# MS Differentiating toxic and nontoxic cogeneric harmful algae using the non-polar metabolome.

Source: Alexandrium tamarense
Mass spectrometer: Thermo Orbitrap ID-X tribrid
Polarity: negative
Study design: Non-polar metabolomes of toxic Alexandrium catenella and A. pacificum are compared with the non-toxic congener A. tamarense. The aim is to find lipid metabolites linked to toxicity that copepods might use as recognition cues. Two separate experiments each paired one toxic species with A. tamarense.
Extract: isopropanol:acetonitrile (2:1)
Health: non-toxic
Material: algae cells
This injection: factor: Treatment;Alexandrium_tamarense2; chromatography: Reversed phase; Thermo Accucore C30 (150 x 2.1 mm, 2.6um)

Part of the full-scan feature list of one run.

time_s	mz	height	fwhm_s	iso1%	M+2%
3	336.859	3.6e5	5	-	-
3	326.830	1.8e5	5	6	35
7	217.866	1.2e5	10	-	-
8	215.869	1.7e5	11	-	-
9	207.837	1.5e5	16	-	-
9	205.840	1.6e5	15	-	-
17	172.830	1.3e5	31	-	-
18	197.808	2.3e5	2	-	-
18	170.833	2.3e5	32	-	-
18	162.839	2.2e5	2	-	-
18	195.811	1.8e5	2	-	-
18	255.823	1.5e5	4	-	-
18	168.836	1.4e5	38	-	-
18	199.805	1.2e5	2	-	-
18	257.820	1.2e5	13	-	-
38	158.975	1.3e5	34	-	-
41	257.820	6.4e5	2	-	-
41	255.823	6.3e5	2	-	-
41	209.834	3.1e5	2	-	-
41	297.869	2.3e5	2	-	-
41	219.846	2.1e5	2	-	-
41	259.817	2.0e5	2	-	-
41	163.897	1.9e5	10	-	-
42	273.828	6.2e5	3	-	-
42	275.825	5.6e5	2	-	-
42	231.885	3.9e5	2	-	-
42	165.837	3.1e5	3	-	-
42	157.863	2.2e5	2	-	-
42	277.822	1.9e5	2	-	-
42	154.869	1.6e5	2	-	-
42	320.889	5.0e5	2	-	-
42	158.847	2.4e5	4	-	-
42	168.038	1.9e5	7	-	-
42	166.833	1.4e5	3	-	-
43	283.130	6.2e5	10	13	-
43	327.120	2.4e5	12	-	-
43	325.107	1.2e5	7	-	-
43	215.033	3.8e5	7	-	-
43	258.062	2.4e5	7	-	-
43	274.964	2.3e5	9	-	-
43	248.961	1.9e5	7	-	-
43	939.642	1.6e5	6	59	28
43	166.026	1.5e5	7	-	-
44	388.937	6.4e5	8	-	-
44	312.857	6.1e5	6	20	-
44	444.898	5.6e5	6	-	-
44	294.953	5.2e5	7	-	-
44	155.911	4.4e5	4	16	74
44	232.844	4.2e5	5	23	-
44	492.889	4.2e5	7	-	-
44	367.882	4.1e5	6	14	95
44	475.159	2.7e5	6	-	-
44	275.958	2.1e5	9	-	-
44	476.922	1.8e5	5	-	-
44	294.039	1.8e5	7	-	-
44	347.907	1.4e5	6	-	-
44	165.940	1.4e5	6	-	-
44	504.855	1.4e5	4	-	-
44	238.836	1.4e5	5	-	-
44	289.949	1.4e5	5	-	-
44	364.938	1.4e5	4	-	-
44	494.886	1.3e5	6	-	-
44	163.002	1.3e5	6	-	-
44	399.906	1.3e5	5	-	-
44	548.851	1.2e5	4	-	-
44	713.474	7.4e5	7	39	44
44	206.908	6.6e5	6	10	53
44	310.860	5.2e5	6	-	-
44	222.969	3.3e5	6	-	-
44	400.902	2.8e5	6	-	-
44	248.864	2.5e5	5	-	-
44	470.834	1.9e5	5	-	-
44	372.055	1.9e5	8	-	-
44	311.944	1.9e5	6	-	-
44	360.847	1.7e5	6	-	-
44	560.875	1.6e5	6	43	-
44	212.940	1.5e5	5	-	-
44	502.857	1.5e5	4	-	-
44	326.920	1.5e5	5	-	-
44	328.917	1.4e5	5	-	-
44	359.850	1.3e5	5	-	-
44	269.892	1.2e5	5	-	-
44	336.949	1.2e5	6	-	-
45	340.946	7.5e5	7	30	30
45	284.925	7.4e5	6	-	-
45	234.841	5.5e5	5	27	62
45	490.892	5.1e5	6	-	-
45	482.860	4.4e5	6	40	60
45	454.927	4.4e5	6	39	34
45	243.099	4.3e5	8	15	-
45	446.896	3.8e5	6	40	30
45	279.921	3.5e5	6	25	56
45	408.934	3.2e5	6	28	32
45	380.905	2.9e5	7	33	-
45	472.831	2.8e5	5	45	61
45	257.897	2.8e5	5	-	-
45	491.892	2.7e5	6	-	-
45	232.998	2.5e5	6	-	-
45	434.869	2.4e5	5	37	109
45	356.852	2.1e5	4	-	-
